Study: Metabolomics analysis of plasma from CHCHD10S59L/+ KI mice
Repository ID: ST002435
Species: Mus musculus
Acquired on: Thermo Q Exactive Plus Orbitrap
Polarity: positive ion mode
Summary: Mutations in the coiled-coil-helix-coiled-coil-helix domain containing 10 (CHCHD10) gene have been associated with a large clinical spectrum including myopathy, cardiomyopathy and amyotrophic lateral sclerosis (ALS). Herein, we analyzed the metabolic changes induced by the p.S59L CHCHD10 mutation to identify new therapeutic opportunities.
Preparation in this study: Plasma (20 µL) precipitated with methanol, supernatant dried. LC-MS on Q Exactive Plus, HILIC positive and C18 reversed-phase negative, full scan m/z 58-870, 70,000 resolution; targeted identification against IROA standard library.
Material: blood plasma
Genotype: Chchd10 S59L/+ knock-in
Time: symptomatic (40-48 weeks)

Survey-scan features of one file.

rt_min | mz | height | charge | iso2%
10.19 | 59.074 | 9.1e5 | - | -
10.19 | 61.041 | 6.1e5 | - | -
10.19 | 184.073 | 4.3e5 | - | -
10.21 | 262.129 | 3.3e5 | - | -
10.22 | 560.336 | 7.7e5 | 1 | -
10.22 | 510.320 | 5.4e5 | - | -
10.22 | 162.091 | 3.0e5 | - | -
10.23 | 72.082 | 5.6e5 | - | -
10.23 | 279.171 | 3.9e5 | 1 | -
10.25 | 664.384 | 1.2e6 | 1 | 9
10.25 | 174.113 | 3.1e5 | - | -
10.26 | 83.061 | 8.7e5 | - | -
10.26 | 74.097 | 8.6e5 | - | -
10.26 | 152.071 | 4.6e5 | - | -
10.26 | 558.320 | 5.7e5 | 1 | -
10.26 | 168.113 | 3.5e5 | - | -
10.28 | 83.061 | 9.7e5 | - | -
10.29 | 486.824 | 3.7e5 | 1 | -
10.29 | 523.856 | 3.6e5 | - | -
10.29 | 500.840 | 3.1e5 | 1 | -
10.30 | 83.061 | 9.6e5 | - | -
10.30 | 527.851 | 5.5e5 | - | -
10.30 | 504.835 | 4.8e5 | 1 | -
10.30 | 176.129 | 4.0e5 | 1 | -
10.30 | 187.108 | 6.3e5 | 1 | -
10.32 | 189.124 | 8.0e5 | 1 | -
10.32 | 540.368 | 3.9e5 | - | -
10.32 | 552.321 | 2.9e5 | - | -
10.33 | 141.066 | 8.3e5 | - | -
10.33 | 74.097 | 8.4e5 | - | -
10.34 | 72.082 | 6.2e5 | - | -
10.34 | 556.303 | 4.9e5 | - | -
10.34 | 590.310 | 3.4e5 | 1 | -
10.34 | 130.159 | 3.1e5 | - | -
10.35 | 104.108 | 1.4e6 | - | -
10.35 | 61.041 | 4.8e5 | - | -
10.35 | 124.087 | 3.8e5 | - | -
10.36 | 678.400 | 6.5e5 | 1 | -
10.36 | 86.061 | 5.9e5 | - | -
10.36 | 182.058 | 3.9e5 | - | -
10.36 | 58.066 | 3.8e5 | - | -
10.36 | 145.100 | 7.9e5 | - | -
10.36 | 132.077 | 7.2e5 | - | -
10.36 | 204.124 | 6.6e5 | - | -
10.36 | 112.076 | 5.6e5 | - | -
10.36 | 166.084 | 4.1e5 | - | -
10.36 | 265.203 | 3.3e5 | - | -
10.37 | 84.081 | 4.9e5 | - | -
10.37 | 259.666 | 1.2e6 | 2 | -
10.37 | 83.061 | 1.2e6 | 1 | -
10.37 | 129.066 | 9.9e5 | 1 | -
10.37 | 74.097 | 7.9e5 | - | -
10.37 | 287.197 | 4.4e5 | 1 | -
10.38 | 518.325 | 1.8e6 | 1 | -
10.38 | 547.387 | 1.1e6 | 1 | -
10.38 | 551.171 | 3.9e5 | - | -
10.38 | 582.342 | 3.1e5 | 1 | -
10.38 | 72.082 | 5.4e5 | - | -
10.38 | 114.092 | 5.1e5 | - | -
10.38 | 224.627 | 3.2e5 | - | -
10.39 | 61.041 | 5.0e5 | - | -
10.40 | 119.091 | 6.4e5 | - | -
10.40 | 74.097 | 8.7e5 | 1 | -
10.40 | 500.840 | 5.2e5 | - | -
10.40 | 523.856 | 4.9e5 | 1 | -
10.40 | 574.316 | 4.1e5 | 1 | -
10.41 | 72.082 | 6.5e5 | - | -
10.41 | 198.088 | 6.8e5 | 1 | -
10.41 | 454.330 | 3.3e5 | - | -
10.43 | 61.041 | 4.5e5 | - | -
10.43 | 588.272 | 7.1e5 | 1 | -
10.43 | 573.301 | 3.5e5 | - | -
10.44 | 104.108 | 1.2e6 | - | -
10.45 | 572.297 | 1.2e6 | - | -
10.45 | 508.305 | 8.5e5 | 1 | -
10.45 | 500.840 | 3.8e5 | - | -
10.45 | 523.856 | 3.6e5 | - | -
10.46 | 532.304 | 2.9e5 | - | -
10.47 | 61.041 | 4.3e5 | - | -
10.48 | 100.076 | 2.9e5 | - | -
10.49 | 533.371 | 1.7e6 | 1 | 6
10.49 | 119.090 | 6.9e5 | - | -
10.50 | 191.103 | 1.3e6 | 1 | -
10.50 | 104.108 | 1.1e6 | - | -
10.50 | 74.097 | 8.9e5 | - | -
10.50 | 112.076 | 8.3e5 | 1 | -
10.50 | 566.311 | 6.6e5 | - | -
10.50 | 70.066 | 5.5e5 | - | -
10.50 | 61.041 | 4.4e5 | - | -
10.50 | 406.271 | 3.0e5 | 1 | -
10.51 | 72.045 | 4.6e5 | - | -
10.51 | 564.295 | 1.1e6 | 1 | -
10.51 | 576.331 | 8.1e5 | 1 | -
10.53 | 650.368 | 1.7e6 | 1 | 7
10.53 | 86.061 | 5.8e5 | - | -
10.53 | 61.041 | 4.3e5 | - | -
10.55 | 100.076 | 3.1e5 | - | -
10.56 | 112.076 | 5.9e5 | - | -
10.59 | 508.305 | 1.9e6 | 1 | -
10.59 | 112.076 | 5.3e5 | - | -
10.59 | 83.061 | 1.1e6 | - | -
10.60 | 592.326 | 1.3e6 | 1 | -
10.60 | 265.155 | 3.8e5 | 1 | -
10.62 | 86.061 | 5.5e5 | - | -
10.63 | 61.041 | 4.5e5 | - | -
10.64 | 512.336 | 9.9e5 | 1 | 7
10.65 | 548.300 | 2.1e6 | 1 | -
10.65 | 594.342 | 3.9e5 | 1 | -
10.67 | 102.056 | 9.8e5 | 1 | -
10.67 | 61.041 | 4.4e5 | - | -
10.68 | 195.074 | 4.5e5 | - | -
10.68 | 565.233 | 4.3e5 | 1 | -
10.68 | 130.050 | 8.3e5 | - | -
10.69 | 114.092 | 4.9e5 | 1 | -
10.70 | 590.310 | 2.0e6 | 1 | -
10.71 | 166.087 | 1.7e6 | 1 | -
10.71 | 61.041 | 4.5e5 | - | -
10.71 | 201.124 | 3.0e5 | - | -
10.72 | 179.005 | 3.6e5 | - | -
10.72 | 138.055 | 1.0e6 | 1 | -
10.73 | 566.311 | 1.8e6 | 1 | -
10.74 | 113.072 | 5.9e5 | - | -
10.75 | 510.320 | 4.1e5 | - | -
10.76 | 214.059 | 6.5e5 | 1 | 8
10.76 | 72.082 | 6.3e5 | - | -
10.76 | 198.085 | 1.0e6 | 1 | -
10.76 | 574.314 | 7.7e5 | 1 | -
10.76 | 61.041 | 4.8e5 | - | -
10.77 | 113.072 | 6.8e5 | 1 | -
10.77 | 130.050 | 6.4e5 | - | -
10.77 | 70.066 | 6.1e5 | - | -
10.77 | 590.287 | 4.5e5 | 1 | -
10.77 | 104.108 | 1.0e6 | - | -
10.77 | 143.082 | 7.1e5 | 1 | -
10.78 | 534.320 | 4.5e5 | 1 | -
10.79 | 187.145 | 9.2e5 | - | -
10.79 | 72.082 | 5.8e5 | - | -
10.82 | 86.061 | 9.1e5 | 1 | -
10.84 | 278.081 | 5.0e5 | 1 | -
10.85 | 112.076 | 5.3e5 | - | -
10.85 | 61.041 | 4.5e5 | - | -
10.86 | 694.432 | 5.3e5 | 1 | 15
10.88 | 178.087 | 3.6e5 | 1 | -
10.89 | 141.959 | 6.0e5 | - | -
10.89 | 511.818 | 4.2e5 | 2 | -
10.91 | 185.129 | 3.2e5 | 1 | -
10.92 | 229.119 | 4.3e5 | - | -
10.97 | 141.959 | 6.4e5 | - | -
10.98 | 550.315 | 9.7e5 | - | -
10.98 | 680.416 | 3.5e5 | 1 | -
10.99 | 482.253 | 3.1e5 | 1 | -
10.99 | 229.155 | 8.9e5 | - | -
11.00 | 278.098 | 9.6e5 | - | -
11.00 | 61.041 | 5.0e5 | - | -
11.01 | 262.140 | 6.3e5 | - | -
11.01 | 200.086 | 6.0e5 | 1 | -
11.01 | 239.064 | 2.0e6 | - | -
11.01 | 255.038 | 2.0e6 | 1 | -
11.01 | 232.112 | 4.9e5 | - | -
11.01 | 455.140 | 3.1e5 | - | -
11.02 | 83.061 | 8.7e5 | - | -
11.02 | 594.342 | 5.3e5 | - | -
11.02 | 312.028 | 4.4e5 | - | -
11.02 | 244.076 | 2.9e5 | - | -
11.02 | 168.049 | 2.9e5 | - | -
11.02 | 149.027 | 7.0e5 | - | -
11.02 | 309.130 | 5.9e5 | - | -
11.02 | 61.041 | 5.4e5 | - | -
11.02 | 167.057 | 3.0e5 | - | -
11.02 | 199.072 | 1.4e6 | 1 | -
11.03 | 496.341 | 1.5e6 | 1 | -
11.03 | 564.295 | 1.0e6 | 1 | -
11.03 | 511.818 | 3.8e5 | 2 | -
11.03 | 433.158 | 9.3e5 | - | -
11.03 | 145.097 | 8.5e5 | - | -
11.03 | 604.290 | 4.9e5 | 1 | -
11.03 | 100.076 | 3.5e5 | - | -
11.04 | 141.959 | 1.2e6 | - | -
11.04 | 112.076 | 5.7e5 | - | -
11.04 | 173.092 | 5.3e5 | - | -
11.04 | 151.116 | 4.7e5 | - | -
11.04 | 215.067 | 3.9e5 | - | -
11.04 | 534.320 | 3.7e5 | 1 | -
11.04 | 345.021 | 2.9e5 | - | -
11.04 | 218.080 | 7.9e5 | - | -
11.04 | 114.055 | 3.9e5 | - | -
11.04 | 300.025 | 3.7e5 | - | -
11.05 | 114.092 | 5.7e5 | 1 | -
11.05 | 348.022 | 3.5e5 | - | -
11.05 | 498.357 | 5.2e5 | 1 | -
11.05 | 154.991 | 4.3e5 | - | -
11.06 | 708.041 | 5.4e5 | - | -
11.06 | 169.978 | 3.1e5 | - | -
11.06 | 614.311 | 2.9e5 | - | -
11.06 | 293.099 | 2.2e6 | 1 | 3
11.06 | 608.321 | 3.0e5 | - | -
11.06 | 692.020 | 7.8e5 | 1 | 9
11.07 | 159.077 | 9.1e5 | 1 | -
11.07 | 348.013 | 6.5e5 | - | -
11.08 | 691.014 | 1.5e6 | - | -
11.08 | 74.097 | 6.8e5 | - | -
11.08 | 598.337 | 5.4e5 | - | -
11.08 | 336.193 | 4.2e5 | 1 | -
11.08 | 113.964 | 6.6e5 | - | -
11.08 | 159.970 | 4.8e5 | - | -
11.08 | 170.118 | 3.6e5 | - | -
11.10 | 442.972 | 3.1e5 | - | -
11.10 | 61.041 | 5.0e5 | - | -
11.14 | 568.326 | 1.0e6 | 1 | -
11.14 | 680.416 | 3.0e5 | 1 | -
11.17 | 384.216 | 1.2e6 | 1 | -
11.17 | 146.981 | 4.3e5 | - | -
11.17 | 652.384 | 4.1e5 | 1 | -
11.19 | 590.311 | 9.5e5 | - | -
11.19 | 112.076 | 5.3e5 | - | -
11.21 | 591.314 | 3.4e5 | - | -
11.24 | 148.043 | 1.9e6 | 1 | -
11.24 | 638.369 | 3.1e5 | 1 | -
11.29 | 454.221 | 4.0e5 | 1 | -
11.33 | 568.326 | 1.8e6 | 1 | -
11.33 | 496.341 | 1.8e6 | 1 | -
11.33 | 309.193 | 1.7e6 | 1 | -
11.33 | 72.082 | 4.2e5 | - | -
11.35 | 440.242 | 8.8e5 | - | -
11.35 | 480.237 | 1.0e6 | 1 | -
11.37 | 61.041 | 4.9e5 | - | -
11.37 | 120.102 | 3.8e5 | - | -
11.37 | 112.076 | 5.3e5 | - | -
11.37 | 604.409 | 6.6e5 | 1 | -
11.37 | 86.061 | 5.6e5 | - | -
11.40 | 114.092 | 4.9e5 | - | -
11.40 | 72.082 | 3.7e5 | - | -
11.41 | 144.102 | 1.6e6 | - | -
11.44 | 509.336 | 4.3e5 | 1 | -
11.45 | 590.311 | 6.4e5 | 1 | -
11.45 | 450.226 | 1.6e6 | 1 | 5
11.45 | 132.066 | 5.4e5 | - | -
11.45 | 592.327 | 4.3e5 | 1 | -
11.45 | 606.306 | 3.2e5 | - | -
11.46 | 229.119 | 1.3e6 | - | -
11.46 | 160.061 | 1.0e6 | 1 | -
11.46 | 235.093 | 1.3e6 | 1 | -
11.46 | 309.130 | 6.1e5 | 1 | -
11.46 | 144.983 | 9.0e5 | - | -
11.46 | 112.076 | 5.6e5 | - | -
11.46 | 622.301 | 4.5e5 | 1 | -
11.47 | 113.964 | 5.0e5 | - | -
11.47 | 143.082 | 6.8e5 | - | -
11.47 | 370.200 | 3.0e5 | 1 | -
11.48 | 439.221 | 3.2e5 | 1 | -
11.48 | 480.237 | 4.3e5 | 1 | -
11.50 | 466.221 | 8.9e5 | 1 | 6
11.50 | 448.211 | 5.1e5 | 1 | -
11.51 | 566.311 | 4.1e5 | 1 | -
11.52 | 550.315 | 4.8e5 | - | -
11.53 | 86.061 | 5.3e5 | - | -
11.55 | 86.061 | 5.3e5 | - | -
11.56 | 216.064 | 3.1e5 | - | -
11.57 | 421.788 | 3.2e5 | 2 | -
11.59 | 438.227 | 2.0e6 | 1 | 4
11.59 | 114.092 | 4.8e5 | - | -
11.62 | 496.341 | 4.9e5 | 1 | -
11.62 | 61.041 | 4.8e5 | - | -
11.62 | 691.014 | 6.6e5 | 1 | -
11.63 | 367.993 | 4.5e5 | - | -
11.63 | 212.103 | 4.1e5 | 1 | -
11.64 | 462.227 | 3.2e5 | 1 | -
11.66 | 442.221 | 1.4e6 | 1 | -
11.66 | 100.076 | 3.9e5 | - | -
11.66 | 426.226 | 3.5e5 | - | -
11.66 | 466.221 | 6.0e5 | 1 | -
11.67 | 61.041 | 4.9e5 | - | -
11.67 | 708.041 | 3.2e5 | - | -
11.69 | 608.321 | 6.3e5 | 1 | -
11.70 | 348.014 | 3.2e5 | - | -
11.72 | 112.076 | 5.3e5 | - | -
11.75 | 114.092 | 5.4e5 | - | -
11.75 | 120.102 | 3.6e5 | - | -
11.76 | 141.066 | 1.5e6 | 1 | -
11.76 | 61.041 | 4.9e5 | - | -
11.77 | 424.211 | 3.9e5 | 1 | -
11.78 | 113.964 | 4.8e5 | - | -
11.81 | 100.076 | 3.4e5 | - | -
11.81 | 113.964 | 4.6e5 | - | -
11.82 | 434.195 | 5.7e5 | - | -
11.86 | 428.206 | 3.3e5 | 1 | -
11.87 | 61.041 | 4.7e5 | - | -
11.87 | 440.242 | 3.6e5 | - | -
11.88 | 496.341 | 3.7e5 | - | -
11.90 | 112.076 | 5.1e5 | - | -
11.91 | 86.061 | 5.6e5 | - | -
11.94 | 114.092 | 4.9e5 | - | -
11.94 | 282.280 | 3.1e5 | - | -
11.94 | 496.341 | 3.1e5 | - | -
11.96 | 102.092 | 4.1e5 | - | -
11.96 | 61.041 | 4.8e5 | - | -
11.96 | 72.082 | 4.0e5 | - | -
11.97 | 570.342 | 1.0e6 | 1 | -
11.98 | 114.092 | 5.1e5 | 1 | -
12.01 | 414.216 | 6.3e5 | 1 | -
12.02 | 86.061 | 5.1e5 | - | -
12.03 | 208.040 | 3.9e5 | - | -
12.03 | 114.092 | 4.7e5 | - | -
12.03 | 428.206 | 1.9e6 | 1 | 4
12.04 | 468.237 | 1.7e6 | 1 | 4
12.06 | 72.082 | 3.6e5 | - | -
12.08 | 74.061 | 5.6e5 | - | -
12.11 | 112.076 | 5.3e5 | - | -
12.11 | 241.155 | 3.0e5 | - | -
12.13 | 61.041 | 5.2e5 | - | -
12.15 | 86.061 | 5.5e5 | - | -
12.15 | 474.782 | 3.0e5 | 2 | -
12.18 | 167.013 | 2.0e6 | - | -
12.19 | 60.045 | 4.9e5 | - | -
12.20 | 125.987 | 1.5e6 | - | -
12.20 | 72.082 | 4.2e5 | - | -
12.21 | 143.997 | 4.3e5 | - | -
12.21 | 469.789 | 1.0e6 | 1 | -
12.21 | 112.076 | 5.3e5 | - | -
12.22 | 478.777 | 3.2e5 | 2 | -
12.22 | 114.092 | 4.9e5 | - | -
12.22 | 61.041 | 4.7e5 | - | -
12.23 | 470.291 | 5.6e5 | 2 | -
12.24 | 120.102 | 3.4e5 | - | -
12.25 | 112.076 | 4.9e5 | - | -
12.25 | 61.041 | 4.4e5 | - | -
12.25 | 72.082 | 4.2e5 | - | -
12.25 | 481.755 | 3.3e5 | 2 | -
12.25 | 459.145 | 3.0e5 | - | -
12.30 | 114.092 | 5.0e5 | - | -
12.31 | 84.960 | 6.6e5 | - | -
12.33 | 61.041 | 5.0e5 | - | -
12.34 | 441.758 | 7.4e5 | 1 | -
12.34 | 468.782 | 3.1e5 | - | -
12.35 | 461.774 | 3.8e5 | 2 | -
12.35 | 86.061 | 5.5e5 | 1 | -
12.35 | 72.082 | 4.3e5 | - | -
12.36 | 143.997 | 4.2e5 | - | -
12.36 | 476.779 | 2.9e5 | 2 | -
12.37 | 442.260 | 4.2e5 | - | -
12.40 | 414.190 | 3.0e5 | 1 | -
12.42 | 408.180 | 8.9e5 | 1 | -
12.43 | 205.083 | 9.8e5 | 1 | -
12.43 | 114.092 | 5.1e5 | - | -
12.44 | 148.043 | 6.9e5 | 1 | -
12.46 | 120.102 | 3.3e5 | - | -
12.46 | 456.777 | 3.0e5 | 2 | -
12.46 | 184.170 | 3.1e5 | - | -
12.47 | 452.206 | 3.4e5 | 1 | -
12.47 | 455.774 | 1.8e6 | 2 | -
12.48 | 440.751 | 2.9e5 | 2 | -
12.49 | 483.787 | 3.6e5 | 1 | -
12.52 | 482.779 | 3.1e5 | 2 | -
12.52 | 422.195 | 7.5e5 | 1 | -
12.52 | 114.092 | 4.8e5 | - | -
12.53 | 61.041 | 5.1e5 | - | -
12.56 | 120.102 | 3.6e5 | - | -
12.56 | 112.076 | 5.5e5 | - | -
12.56 | 72.082 | 4.1e5 | - | -
12.56 | 475.771 | 3.1e5 | - | -
12.56 | 476.779 | 3.9e5 | - | -
12.59 | 441.758 | 1.1e6 | - | -
12.59 | 61.041 | 4.9e5 | - | -
12.60 | 114.092 | 5.3e5 | - | -
12.61 | 442.260 | 6.0e5 | 2 | -
12.61 | 449.768 | 4.0e5 | - | -
12.61 | 462.763 | 3.0e5 | 2 | -
12.62 | 428.244 | 1.2e6 | - | -
12.63 | 114.092 | 4.8e5 | - | -
12.64 | 480.201 | 3.2e5 | - | -
12.66 | 114.092 | 4.7e5 | - | -
12.67 | 447.758 | 5.5e5 | - | -
12.68 | 122.072 | 1.2e6 | 1 | -
12.68 | 144.048 | 5.3e5 | - | -
12.69 | 114.092 | 5.0e5 | - | -
12.69 | 448.260 | 3.0e5 | - | -
12.69 | 440.750 | 4.1e5 | 2 | -
12.69 | 120.102 | 3.5e5 | - | -
12.72 | 230.151 | 9.7e5 | 1 | -
12.73 | 408.698 | 4.1e5 | 2 | -
12.74 | 112.076 | 5.4e5 | - | -
12.77 | 394.164 | 5.6e5 | 1 | -
12.78 | 469.771 | 4.7e5 | 2 | -
12.80 | 61.041 | 4.8e5 | - | -
12.80 | 70.066 | 3.8e5 | - | -
12.80 | 435.753 | 4.6e5 | - | -
12.80 | 482.216 | 3.3e5 | 1 | -
12.81 | 100.076 | 3.5e5 | - | -
12.82 | 72.082 | 3.9e5 | - | -
12.82 | 61.041 | 4.7e5 | - | -
12.84 | 438.190 | 4.7e5 | 1 | -
12.85 | 428.244 | 1.6e6 | 2 | -
12.85 | 61.041 | 5.1e5 | - | -
12.87 | 328.153 | 3.8e5 | 1 | -
12.88 | 462.764 | 4.8e5 | - | -
12.88 | 408.179 | 3.8e5 | 1 | -
12.90 | 449.268 | 5.4e5 | 2 | -
12.92 | 244.166 | 6.5e5 | - | -
12.95 | 384.179 | 6.6e5 | 1 | -
12.95 | 120.102 | 3.4e5 | - | -
